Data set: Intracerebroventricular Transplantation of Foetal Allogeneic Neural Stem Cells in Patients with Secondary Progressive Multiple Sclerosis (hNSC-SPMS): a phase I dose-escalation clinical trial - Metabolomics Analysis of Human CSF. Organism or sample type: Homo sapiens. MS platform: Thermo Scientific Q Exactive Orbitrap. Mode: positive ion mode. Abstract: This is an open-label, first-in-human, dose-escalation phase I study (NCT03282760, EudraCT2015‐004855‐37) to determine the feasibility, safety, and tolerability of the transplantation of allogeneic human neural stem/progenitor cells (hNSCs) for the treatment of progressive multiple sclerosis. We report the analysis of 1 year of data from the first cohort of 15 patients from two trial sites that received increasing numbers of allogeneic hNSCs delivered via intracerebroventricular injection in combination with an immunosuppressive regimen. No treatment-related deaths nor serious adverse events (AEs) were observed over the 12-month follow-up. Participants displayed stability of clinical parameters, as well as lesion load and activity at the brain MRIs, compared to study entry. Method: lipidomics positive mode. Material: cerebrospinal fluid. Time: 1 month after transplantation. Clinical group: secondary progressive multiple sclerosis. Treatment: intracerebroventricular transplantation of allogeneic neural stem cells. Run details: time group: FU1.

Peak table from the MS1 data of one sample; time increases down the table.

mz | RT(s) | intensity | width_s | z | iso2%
287.0964 | 73 | 1.5e5 | 6 | - | -
251.0030 | 73 | 1.4e5 | 6 | - | -
270.0677 | 73 | 1.3e5 | 7 | - | -
170.0341 | 73 | 1.3e5 | 6 | - | -
254.0139 | 73 | 1.3e5 | 5 | - | -
133.0132 | 73 | 1.3e5 | 6 | - | -
308.0252 | 73 | 1.3e5 | 9 | - | -
193.0501 | 73 | 1.2e5 | 5 | - | -
433.0623 | 73 | 1.2e5 | 6 | - | -
487.0788 | 73 | 1.2e5 | 5 | - | -
288.0783 | 73 | 1.1e5 | 7 | - | -
268.0887 | 73 | 1.1e5 | 5 | - | -
449.0503 | 73 | 1.0e5 | 6 | - | -
234.0067 | 73 | 1.0e5 | 5 | - | -
289.0757 | 73 | 9.9e4 | 6 | - | -
247.0115 | 73 | 9.0e4 | 5 | - | -
208.0396 | 73 | 9.0e4 | 5 | - | -
265.0184 | 73 | 7.8e4 | 9 | - | -
419.0649 | 73 | 7.7e4 | 6 | - | -
134.6392 | 73 | 7.5e4 | 6 | - | -
255.1076 | 73 | 7.3e4 | 6 | - | -
125.0998 | 73 | 7.2e4 | 5 | - | -
193.0162 | 73 | 6.9e4 | 5 | - | -
438.6121 | 73 | 6.7e4 | 6 | - | -
170.1174 | 73 | 6.6e4 | 166 | - | -
286.0090 | 73 | 6.1e4 | 6 | - | -
272.0478 | 73 | 5.7e4 | 7 | - | -
291.1948 | 73 | 5.1e4 | 10 | - | -
345.0669 | 73 | 4.8e4 | 7 | - | -
308.1162 | 73 | 4.1e4 | 5 | - | -
333.0847 | 73 | 4.0e4 | 6 | - | -
390.2974 | 73 | 3.6e4 | 35 | - | -
128.1070 | 73 | 3.4e4 | 59 | - | -
328.0904 | 73 | 3.3e4 | 43 | - | -
467.2617 | 73 | 3.1e4 | 28 | - | -
294.2425 | 73 | 3.0e4 | 11 | - | -
705.2108 | 73 | 3.0e4 | 46 | - | -
593.1570 | 73 | 2.9e4 | 60 | - | -
329.1262 | 74 | 2.1e5 | 10 | - | -
473.0809 | 74 | 1.5e5 | 5 | - | -
361.0074 | 74 | 1.5e5 | 5 | - | -
339.2890 | 74 | 9.8e4 | 14 | - | -
533.1384 | 74 | 7.4e4 | 5 | - | -
237.0791 | 74 | 7.3e4 | 9 | - | -
361.0244 | 74 | 7.3e4 | 5 | - | -
489.0576 | 74 | 7.2e4 | 5 | - | -
320.2558 | 74 | 5.6e4 | 18 | - | -
298.2741 | 74 | 5.3e4 | 6 | - | -
377.1957 | 74 | 4.1e4 | 37 | - | -
351.0902 | 74 | 3.9e4 | 5 | - | -
286.0784 | 74 | 3.8e4 | 37 | - | -
187.0826 | 74 | 2.4e4 | 38 | - | -
411.2501 | 75 | 2.3e5 | 9 | 1 | -
373.2943 | 75 | 2.0e5 | 9 | 1 | -
397.2924 | 75 | 1.3e5 | 14 | 1 | -
390.3209 | 75 | 1.2e5 | 7 | - | -
431.3474 | 75 | 1.0e5 | 7 | - | -
455.2532 | 75 | 6.3e4 | 9 | - | -
397.2006 | 75 | 6.3e4 | 9 | - | -
144.0324 | 75 | 4.4e4 | 61 | - | -
158.0488 | 75 | 4.2e4 | 52 | - | -
227.2001 | 75 | 3.8e4 | 14 | - | -
347.1211 | 75 | 3.4e4 | 38 | - | -
392.3133 | 75 | 2.4e4 | 15 | - | -
483.2714 | 76 | 7.4e4 | 37 | - | -
493.0126 | 76 | 3.1e4 | 15 | - | -
326.0933 | 78 | 9.8e4 | 72 | - | -
330.0086 | 78 | 5.1e4 | 15 | - | -
241.2159 | 78 | 3.1e4 | 11 | - | -
397.1410 | 78 | 2.7e4 | 11 | - | -
341.3049 | 78 | 2.3e4 | 14 | - | -
411.0096 | 79 | 6.9e4 | 15 | - | -
269.2471 | 79 | 4.6e4 | 27 | - | -
288.9918 | 79 | 4.0e4 | 19 | - | -
143.0356 | 79 | 3.2e4 | 13 | - | -
431.0035 | 79 | 3.1e4 | 14 | - | -
201.0969 | 79 | 3.1e4 | 15 | - | -
300.0238 | 79 | 2.5e4 | 13 | - | -
364.9784 | 79 | 2.2e4 | 10 | - | -
383.0471 | 80 | 3.9e4 | 43 | - | -
230.2476 | 80 | 3.8e4 | 24 | - | -
597.2001 | 80 | 3.4e4 | 55 | - | -
561.1290 | 80 | 3.3e4 | 9 | - | -
243.1187 | 80 | 2.7e4 | 13 | - | -
249.1847 | 80 | 2.7e4 | 8 | - | -
258.9972 | 80 | 2.6e4 | 10 | - | -
177.0797 | 80 | 2.5e4 | 6 | - | -
350.9984 | 80 | 2.2e4 | 6 | - | -
186.0793 | 81 | 2.5e5 | 107 | - | -
199.9989 | 81 | 1.1e5 | 96 | - | -
335.1251 | 81 | 5.4e4 | 42 | - | -
313.1433 | 81 | 3.9e4 | 23 | - | -
198.9889 | 81 | 3.6e4 | 13 | - | -
486.9955 | 81 | 2.9e4 | 9 | - | -
262.1495 | 81 | 2.6e4 | 13 | - | -
139.1229 | 81 | 2.0e4 | 9 | - | -
496.3393 | 83 | 1.1e5 | 5 | - | -
367.0699 | 83 | 7.4e4 | 21 | 1 | -
468.3891 | 83 | 5.3e4 | 6 | - | -
183.0114 | 83 | 3.4e4 | 14 | - | -
512.4150 | 83 | 3.2e4 | 9 | - | -
154.0973 | 83 | 2.8e4 | 15 | - | -
426.3686 | 83 | 2.7e4 | 6 | - | -
350.0018 | 83 | 2.2e4 | 6 | - | -
279.1589 | 84 | 9.8e4 | 21 | - | -
296.2583 | 84 | 7.8e4 | 15 | - | -
486.0945 | 84 | 7.4e4 | 8 | - | -
228.2321 | 84 | 6.5e4 | 15 | - | -
200.2008 | 84 | 5.5e4 | 8 | - | -
318.2402 | 84 | 4.4e4 | 15 | - | -
279.2317 | 84 | 3.9e4 | 37 | - | -
267.1715 | 84 | 3.3e4 | 5 | - | -
705.2103 | 84 | 3.1e4 | 10 | - | -
354.3109 | 84 | 2.6e4 | 8 | - | -
149.0232 | 85 | 1.8e5 | 28 | - | -
301.1406 | 85 | 1.3e5 | 10 | - | -
539.1278 | 85 | 7.9e4 | 5 | - | -
209.0808 | 85 | 4.3e4 | 21 | - | -
424.3634 | 85 | 4.1e4 | 5 | - | -
350.3052 | 85 | 3.9e4 | 21 | - | -
304.0786 | 85 | 2.3e4 | 12 | - | -
205.0858 | 87 | 7.4e4 | 18 | - | -
278.2476 | 87 | 4.3e4 | 10 | - | -
614.4826 | 87 | 3.8e4 | 13 | - | -
561.1099 | 88 | 1.8e5 | 6 | 1 | -
521.1178 | 88 | 1.7e5 | 5 | 1 | 34
597.1802 | 88 | 9.9e4 | 6 | 1 | -
577.0838 | 88 | 8.8e4 | 6 | - | -
522.3551 | 88 | 8.1e4 | 5 | - | -
399.2499 | 88 | 4.8e4 | 9 | - | -
305.1092 | 88 | 3.2e4 | 14 | - | -
265.1679 | 88 | 3.0e4 | 40 | - | -
218.1063 | 88 | 2.6e4 | 14 | - | -
282.2790 | 88 | 2.3e4 | 14 | - | -
385.2429 | 89 | 2.0e5 | 6 | - | -
618.1004 | 89 | 1.6e5 | 6 | - | -
487.0922 | 89 | 1.1e5 | 10 | 1 | -
447.0988 | 89 | 1.1e5 | 12 | 1 | -
619.1010 | 89 | 1.0e5 | 6 | - | -
465.1095 | 89 | 4.7e4 | 8 | - | -
327.0946 | 89 | 3.7e4 | 47 | - | -
251.2002 | 89 | 3.6e4 | 63 | - | -
392.3127 | 89 | 3.5e4 | 6 | - | -
274.2738 | 89 | 3.5e4 | 37 | - | -
526.4306 | 89 | 3.3e4 | 8 | - | -
297.2421 | 89 | 3.0e4 | 37 | - | -
503.1064 | 89 | 2.8e4 | 10 | - | -
376.3182 | 90 | 1.0e5 | 6 | - | -
185.0856 | 90 | 7.5e4 | 83 | - | -
297.2034 | 90 | 7.3e4 | 4 | - | -
172.1330 | 90 | 5.1e4 | 65 | - | -
202.1286 | 90 | 4.8e4 | 65 | - | -
633.1512 | 92 | 7.1e4 | 9 | - | -
632.1908 | 92 | 7.0e4 | 40 | - | -
570.4572 | 92 | 7.0e4 | 9 | - | -
204.1164 | 92 | 5.9e4 | 19 | - | -
158.9723 | 92 | 4.7e4 | 29 | - | -
283.2627 | 92 | 4.6e4 | 25 | - | -
403.2324 | 92 | 4.4e4 | 31 | - | -
422.3100 | 92 | 4.2e4 | 7 | - | -
192.9795 | 93 | 2.5e5 | 10 | - | -
343.0890 | 93 | 2.5e5 | 10 | - | -
243.0708 | 93 | 2.4e5 | 4 | - | -
285.0267 | 93 | 2.3e5 | 10 | - | -
265.0893 | 93 | 2.1e5 | 10 | - | -
125.1000 | 93 | 1.9e5 | 10 | - | -
545.1200 | 93 | 1.9e5 | 5 | - | -
341.0535 | 93 | 1.9e5 | 7 | - | -
359.0623 | 93 | 1.8e5 | 12 | - | -
266.0866 | 93 | 1.7e5 | 9 | - | -
509.0930 | 93 | 1.6e5 | 7 | - | -
496.1688 | 93 | 1.6e5 | 5 | - | -
546.1215 | 93 | 1.5e5 | 5 | - | -
339.2888 | 93 | 1.3e5 | 14 | - | -
265.0186 | 93 | 1.2e5 | 10 | - | -
561.0975 | 93 | 1.2e5 | 5 | - | -
286.0089 | 93 | 1.2e5 | 7 | - | -
254.0138 | 93 | 1.2e5 | 9 | - | -
270.0681 | 93 | 1.1e5 | 10 | - | -
247.0118 | 93 | 1.1e5 | 10 | - | -
418.1249 | 93 | 9.4e4 | 10 | - | -
208.0398 | 93 | 9.0e4 | 7 | - | -
147.0624 | 93 | 7.4e4 | 7 | - | -
178.4749 | 93 | 7.3e4 | 9 | - | -
324.9860 | 93 | 7.2e4 | 6 | - | -
291.0557 | 93 | 7.1e4 | 12 | - | -
329.0351 | 93 | 7.0e4 | 9 | - | -
417.0332 | 93 | 6.8e4 | 17 | - | -
526.3159 | 93 | 6.7e4 | 36 | - | -
522.2039 | 93 | 5.9e4 | 5 | - | -
221.0865 | 93 | 5.7e4 | 82 | - | -
193.0161 | 93 | 5.6e4 | 9 | - | -
596.2230 | 93 | 5.1e4 | 20 | - | -
342.0712 | 93 | 4.9e4 | 72 | - | -
228.1593 | 93 | 3.8e4 | 65 | - | -
273.1672 | 93 | 3.7e4 | 19 | - | -
208.0309 | 94 | 2.6e5 | 10 | - | -
177.1250 | 94 | 2.0e5 | 10 | - | -
308.0254 | 94 | 1.9e5 | 9 | - | -
133.0131 | 94 | 1.8e5 | 7 | - | -
